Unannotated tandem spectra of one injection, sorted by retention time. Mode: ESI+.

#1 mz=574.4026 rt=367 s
strong (>30%): 481.0743 557.4293
medium (5-30%): 445.2992 467.0898 481.9846 507.7192 514.4151 539.3434 555.5350 556.4409 565.2489
weak (<5%): 386.1573 427.2694 497.3487 511.1267 515.2351 521.2928 566.0648

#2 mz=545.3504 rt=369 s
strong (>30%): 527.3527 528.3220
medium (5-30%): 185.0728 235.2480 255.1065 256.2979 371.3470 397.2126 399.2245 415.2927 443.2494 482.4723 485.4551 501.3973 502.5395 508.6694 510.3424 526.3345

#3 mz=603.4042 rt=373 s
strong (>30%): 545.3517
medium (5-30%): 585.3615 586.2867
weak (<5%): 473.3145 515.3950 543.2905 559.4234 568.4023

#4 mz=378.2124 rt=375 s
strong (>30%): 97.1146 99.0677 115.0319 123.1156 157.0515 360.2773 361.2940
medium (5-30%): 95.1225 101.0917 141.1832 155.1091 231.0517 248.1676 318.1657 320.2569 327.3243 343.2186 359.3679

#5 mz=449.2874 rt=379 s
strong (>30%): 449.2921
medium (5-30%): 242.9568 431.3194
weak (<5%): 147.0226 319.2948 335.1865 361.1566 385.4114 389.2763 391.1880 393.1809 403.2985 404.4102 413.3119 414.3342 417.2540 430.3388 432.3814

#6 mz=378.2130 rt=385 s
strong (>30%): 97.1005 99.0775 115.0585 123.0479 157.1556 248.2406 343.2838 359.4116 360.2968 361.2039
medium (5-30%): 101.1299 111.1248 113.0413 141.1611 171.2036 231.0660 318.1701 319.3398

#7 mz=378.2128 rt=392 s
strong (>30%): 99.1021 113.1018 115.0798 248.1240 360.2450 361.1419
medium (5-30%): 97.0067 101.0860 111.1016 123.0375 141.1735 155.1308 157.1557 231.1747 318.2562 320.1958 343.2698 359.4354

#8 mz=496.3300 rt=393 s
strong (>30%): 184.0758 477.3847 478.3370
medium (5-30%): 104.1061 185.0476
weak (<5%): 105.0970 186.0762

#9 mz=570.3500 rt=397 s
strong (>30%): 104.1070 184.0737
medium (5-30%): 105.1102 185.0772 186.0781 551.3330
weak (<5%): 125.0004 552.3374 570.3465

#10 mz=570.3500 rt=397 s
strong (>30%): 551.3944 552.3574
medium (5-30%): 184.0845
weak (<5%): 185.0623

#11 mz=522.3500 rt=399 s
strong (>30%): 184.0737 185.0773
medium (5-30%): 186.0780
weak (<5%): 104.1070 504.3376

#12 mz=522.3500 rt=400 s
strong (>30%): 184.0443 185.0617 504.3499
medium (5-30%): 186.0446 503.3534
weak (<5%): 502.4160

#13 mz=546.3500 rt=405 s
strong (>30%): 104.1070 184.0738 185.0773
medium (5-30%): 105.1103 186.0781 528.3367 546.3470
weak (<5%): 125.0000 527.3343

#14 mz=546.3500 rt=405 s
strong (>30%): 184.0892 527.3891 528.3666
medium (5-30%): 185.0796 529.3804
weak (<5%): 186.1148 526.4779

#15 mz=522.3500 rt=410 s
strong (>30%): 104.1070 184.0737 185.0773
medium (5-30%): 105.1103 186.0780 504.3367 522.3464
weak (<5%): 503.3320

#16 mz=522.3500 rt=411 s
strong (>30%): 503.4063 504.3692
medium (5-30%): 184.0849 185.0536
weak (<5%): 186.0879 502.5026 522.3445

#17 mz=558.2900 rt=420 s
strong (>30%): 499.2520 540.4662 541.3679
medium (5-30%): 283.2732 371.3398 372.2870 497.2194 502.2820 523.3237 539.5690
weak (<5%): 201.1544 373.2851 428.2847 495.3791 500.3616 507.0011 513.3025 522.4954

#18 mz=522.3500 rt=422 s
strong (>30%): 104.1070 184.0738 185.0772 461.2051 522.3475
medium (5-30%): 105.1103 167.9799 186.0781 458.4080 468.3927 486.4026 504.3372 504.4113
weak (<5%): 457.4040 479.2161 485.3979 503.4154 503.5029

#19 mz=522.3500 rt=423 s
strong (>30%): 461.2500 504.4054
medium (5-30%): 184.1099 185.0559 486.4874 503.4568
weak (<5%): 186.0589 457.4832 458.4432 467.4570 468.4351 485.4760 502.4394 505.4272

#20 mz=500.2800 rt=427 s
strong (>30%): 439.2770 457.2865
medium (5-30%): 482.3456 483.3415
weak (<5%): 377.2986 440.2441 465.1390

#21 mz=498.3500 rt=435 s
strong (>30%): 184.0737 185.0773
medium (5-30%): 104.1070 186.0780
weak (<5%): 480.3354 498.3473

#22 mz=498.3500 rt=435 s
strong (>30%): 184.0366 185.0250 479.3664 480.4431
medium (5-30%): 186.0358 478.5456

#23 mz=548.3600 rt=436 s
strong (>30%): 104.1069 184.0736 185.0772 548.3620
medium (5-30%): 105.1102 186.0779 529.3490 530.3520

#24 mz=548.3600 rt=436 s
strong (>30%): 529.3904 530.3565
medium (5-30%): 184.0975 185.0716

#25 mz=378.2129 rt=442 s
strong (>30%): 97.0788 99.0525 157.0342 359.3875 360.3011 361.2414
medium (5-30%): 95.1214 101.1355 111.0892 113.0621 115.1355 123.0633 141.0613 195.0822 248.1575 318.1513 342.3655 343.1817

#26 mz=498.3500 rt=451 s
strong (>30%): 479.4461
medium (5-30%): 184.0947 185.0701 480.3767

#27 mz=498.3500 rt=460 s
strong (>30%): 104.1070 184.0737 185.0773
medium (5-30%): 105.1102 186.0779 480.3355 498.3464

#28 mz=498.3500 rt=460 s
strong (>30%): 184.0874 479.4049 480.3589
medium (5-30%): 104.0886 185.0925 186.1091
weak (<5%): 105.1049 478.3427

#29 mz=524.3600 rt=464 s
strong (>30%): 184.0963 505.4329 506.4012
medium (5-30%): 185.0670 186.0793
weak (<5%): 504.4417

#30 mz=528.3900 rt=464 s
strong (>30%): 104.1071 184.0738 528.3948
medium (5-30%): 510.3839
weak (<5%): 258.1110

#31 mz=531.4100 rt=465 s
strong (>30%): 104.1070 184.0737 185.0773 531.4058
medium (5-30%): 105.1103 186.0781 512.3928 513.3961

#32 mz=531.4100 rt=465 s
strong (>30%): 184.0155 512.4557 513.4078
medium (5-30%): 185.0465
weak (<5%): 186.0583 511.4434

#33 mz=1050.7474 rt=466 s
strong (>30%): 104.1071 184.0739 522.3572 529.4004
medium (5-30%): 504.3465 511.3900 523.3599 530.4038
weak (<5%): 125.0002 185.0775 258.1110

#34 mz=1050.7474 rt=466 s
strong (>30%): 522.3645 529.4001 625.4656 632.5268
medium (5-30%): 504.3630 511.4042 528.5959 536.3803 543.4532
weak (<5%): 523.3600 530.0306 631.7490 991.7798

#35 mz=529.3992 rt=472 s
strong (>30%): 104.1070 184.0737
medium (5-30%): 105.1103 185.0773 512.3929
weak (<5%): 347.3375

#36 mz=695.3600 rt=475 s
strong (>30%): 677.4282 686.6748
medium (5-30%): 363.2667 393.3075 449.3152 465.3895 481.3359 493.3086 507.3874 549.3723 565.3307 591.4120 607.3827 619.5040 635.4045 651.4852 660.5419 687.4147

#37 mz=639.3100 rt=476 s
strong (>30%): 527.1874 583.2499
medium (5-30%): 393.0871 394.0906 395.0928 526.1846 582.2469 639.3126
weak (<5%): 337.0245 338.0273 339.0295 471.1245 525.1832

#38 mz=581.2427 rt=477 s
strong (>30%): 525.2716 526.0201

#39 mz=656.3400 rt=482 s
strong (>30%): 639.3398
medium (5-30%): 600.2584 638.3925
weak (<5%): 597.3574 621.3921

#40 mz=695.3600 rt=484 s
strong (>30%): 565.4368 607.5120 635.4591 637.4880 677.5560
medium (5-30%): 365.2232 367.2115 395.2386 407.2853 451.3724 479.3870 507.3210 521.2112 632.5419 647.5385 676.8901 678.6370 686.7731

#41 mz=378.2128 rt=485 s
strong (>30%): 99.0567 360.2615 361.2509
medium (5-30%): 97.1036 101.1345 113.0951 115.1103 123.1511 141.1434 155.1066 156.9778 195.1260 248.2447 301.1411 318.1176 343.2093 350.2916 359.1541

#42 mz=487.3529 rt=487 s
strong (>30%): 469.3529
medium (5-30%): 346.3725
weak (<5%): 426.3269 470.1082

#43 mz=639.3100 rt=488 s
strong (>30%): 583.2500 639.3118
medium (5-30%): 526.1850 527.1871 582.2468
weak (<5%): 283.2638 311.2953 394.0901 395.0923

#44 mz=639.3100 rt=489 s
strong (>30%): 583.3126
medium (5-30%): 582.3381
weak (<5%): 526.3323 527.2580 581.3819 621.3358

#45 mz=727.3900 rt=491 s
strong (>30%): 613.2706 669.3329
medium (5-30%): 369.1827 727.3846
weak (<5%): 123.0421 557.2054 670.3409

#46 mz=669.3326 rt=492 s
strong (>30%): 313.1209 369.1836 557.2085 613.2711 669.3333
medium (5-30%): 181.0266 245.0946 283.1104 370.1871 558.2106 614.2753
weak (<5%): 189.0317 227.0476 339.1733 353.1890 383.1993 501.1456

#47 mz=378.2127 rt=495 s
strong (>30%): 97.1233 99.0362 157.0649 359.4075 360.3085 361.2011
medium (5-30%): 101.1367 113.1362 123.1468 137.0974 139.1584 141.1750 171.1422 195.1390 248.2020 318.2644 320.3176 343.2019

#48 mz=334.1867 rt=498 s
strong (>30%): 97.0691 149.0905 316.1690 317.1506
medium (5-30%): 99.0649 101.1288 111.1490 113.0637 123.1589 131.0605 155.2005 157.0735 167.1235 169.0919 171.1486 215.1893 274.2430 298.9539

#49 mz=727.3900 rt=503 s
strong (>30%): 597.3712 669.4216
medium (5-30%): 309.1665 325.1706 425.2161 439.2606 467.3582 481.2848 483.2360 539.3980 629.4611 639.4059 653.3785 667.3906 691.4634 708.9730 709.6007 710.4399

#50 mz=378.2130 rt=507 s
strong (>30%): 319.2338
medium (5-30%): 97.1038 99.0638 157.0873 320.2149 360.2542 361.2014
weak (<5%): 113.0694 123.1391 151.1903 195.1944 248.1925 318.2888 333.3456 343.2090

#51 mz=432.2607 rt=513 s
strong (>30%): 415.3456 416.2356
medium (5-30%): 333.0473 373.2866 375.3199 387.4219 389.4168 397.3597 398.3431 405.3643 414.3617 424.8954
weak (<5%): 123.1652 289.2486 320.7630 321.3894 345.3375 391.3813

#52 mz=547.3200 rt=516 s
strong (>30%): 433.3470 529.4617
medium (5-30%): 415.3531 417.2422 487.2278 489.2600 511.4465 528.5389 530.3754
weak (<5%): 387.3126 447.4054 459.3029 485.4400 488.3312 493.4076 501.2823 503.2863 512.2673

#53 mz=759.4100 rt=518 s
strong (>30%): 701.4285
medium (5-30%): 283.3481 629.5048 741.6219 742.6336
weak (<5%): 281.1127 429.1860 503.1523 504.1345 639.5096 661.5560 699.5066

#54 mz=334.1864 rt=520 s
strong (>30%): 316.1978 317.1473
medium (5-30%): 97.1265 99.0785 101.1298 109.1306 111.1501 113.1163 115.1009 123.1452 130.9954 157.1875 167.1163 169.1050 171.0881 203.2139 215.1713 299.2112

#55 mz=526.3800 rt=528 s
strong (>30%): 184.0427 185.0342 508.4038
medium (5-30%): 186.0468 507.4443 509.3873
weak (<5%): 506.4021

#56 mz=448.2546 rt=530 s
strong (>30%): 318.2469 430.4104 431.2246
medium (5-30%): 97.1187 99.0542 109.0619 115.0565 123.1140 141.1554 157.1241 169.1035 371.2746 385.0787 388.2212 403.2621 413.2147 429.3444 439.7931

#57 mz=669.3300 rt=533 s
strong (>30%): 369.1834 557.2081 613.2707 669.3328
medium (5-30%): 181.0264 283.1103 313.1208
weak (<5%): 245.0944 339.1728 383.1996 501.1448

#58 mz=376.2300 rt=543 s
strong (>30%): 99.0301 157.0541 341.1898 359.1763
medium (5-30%): 97.0775 111.1044 113.0932 123.1541 169.1671 299.1543 316.2556 331.2973 357.4166 358.3204
weak (<5%): 95.0719 101.0927 171.1313 313.1422

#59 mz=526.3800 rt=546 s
strong (>30%): 507.4294 508.3806
medium (5-30%): 184.0798 185.0999
weak (<5%): 186.0805 506.4498

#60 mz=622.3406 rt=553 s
strong (>30%): 562.3405
medium (5-30%): 481.4446 503.2753 506.3095 563.3378 603.5222 604.4882 605.4006
weak (<5%): 340.3627 459.3407 564.3343 587.2502 613.2150

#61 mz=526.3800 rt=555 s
strong (>30%): 507.4453 508.4200
medium (5-30%): 184.0555 185.0757
weak (<5%): 186.0790 506.4831 509.2780

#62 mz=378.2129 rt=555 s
strong (>30%): 360.2559 361.1206 378.2130
medium (5-30%): 95.1090 97.0928 99.0458 101.0047 111.1003 113.0499 115.1166 123.0839 141.0052 155.0894 157.1393 195.1913 248.2344 343.1950 359.3667

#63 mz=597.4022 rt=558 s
strong (>30%): 219.1498
medium (5-30%): 579.7230 580.4080
weak (<5%): 524.2330 578.8404

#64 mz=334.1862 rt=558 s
strong (>30%): 316.2220 317.1815
medium (5-30%): 97.1217 101.0678 113.1385 115.1485 149.1561 157.1208 167.1400 169.0690 171.1596 204.0993 215.1871 259.2309 271.1342 274.3093 289.1548 299.2427

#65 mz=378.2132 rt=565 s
strong (>30%): 115.1168 157.0353 360.3255 361.2170
medium (5-30%): 101.1390 111.1248 113.1377 123.0908 141.0887 231.1282 248.1283 290.2415 301.1830 318.1960 319.3092 320.2574 342.1807 343.2478

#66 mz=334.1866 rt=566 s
strong (>30%): 316.2637 317.1815
medium (5-30%): 95.1316 98.9954 113.0462 115.0617 123.1303 131.0808 141.0684 148.9952 157.1853 166.9882 169.1995 171.1393 187.1174 215.1873 274.1930 299.2385

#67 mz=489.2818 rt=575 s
strong (>30%): 470.7406 471.3839 472.2418 480.7684
medium (5-30%): 316.7988 359.1497 371.1764 389.1960 401.1250 415.3520 429.2690 431.3206 443.1255 444.5207 445.3858 453.5348 454.2659 457.4434

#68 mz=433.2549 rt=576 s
strong (>30%): 415.2761 416.1901
medium (5-30%): 283.2806 303.2700 321.0370 373.1227 375.2771 387.3778 389.1957 397.2805 398.3427
weak (<5%): 165.1542 291.2245 319.1992 329.1781 333.2065 345.3033 371.3024

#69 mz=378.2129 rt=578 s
strong (>30%): 99.0641 115.0198 157.0368 360.0631 361.1523
medium (5-30%): 97.1345 111.1414 113.0502 123.1263 141.1463 195.1307 231.0757 248.1929 290.2355 318.2532 320.2114 342.2862 343.1377

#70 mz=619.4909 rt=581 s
strong (>30%): 339.2749
weak (<5%): 337.2851 601.4673

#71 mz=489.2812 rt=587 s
strong (>30%): 431.2433 471.3699
medium (5-30%): 283.2373 317.0433 359.2347 361.2038 377.2057 389.3872 401.1979 404.2529 429.1081 443.2254 445.2606 453.2546 454.2344 470.4986 472.3011 480.7771

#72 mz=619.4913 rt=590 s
strong (>30%): 339.2511
weak (<5%): 337.2772 601.4781

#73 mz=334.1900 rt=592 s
strong (>30%): 316.2163 317.0837
medium (5-30%): 99.1225 109.1143 113.0277 115.1487 123.0788 141.0747 149.1498 157.0747 167.1985 169.0852 171.0159 215.1870 259.0970 274.2336 276.0999 299.1596

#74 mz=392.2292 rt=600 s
strong (>30%): 113.0703 149.0368 280.2259 357.1886 374.3201 375.2259
medium (5-30%): 97.1258 99.0637 123.0698 150.0801 157.0595 167.0892 195.1903 262.2305 279.1695 332.2284 356.2638 373.4027

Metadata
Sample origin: Homo sapiens
Instrument: LTQ Velos ETD
Material: blood plasma
Clinical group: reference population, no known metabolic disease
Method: LC-MS/MS lipidomics positive mode
Study: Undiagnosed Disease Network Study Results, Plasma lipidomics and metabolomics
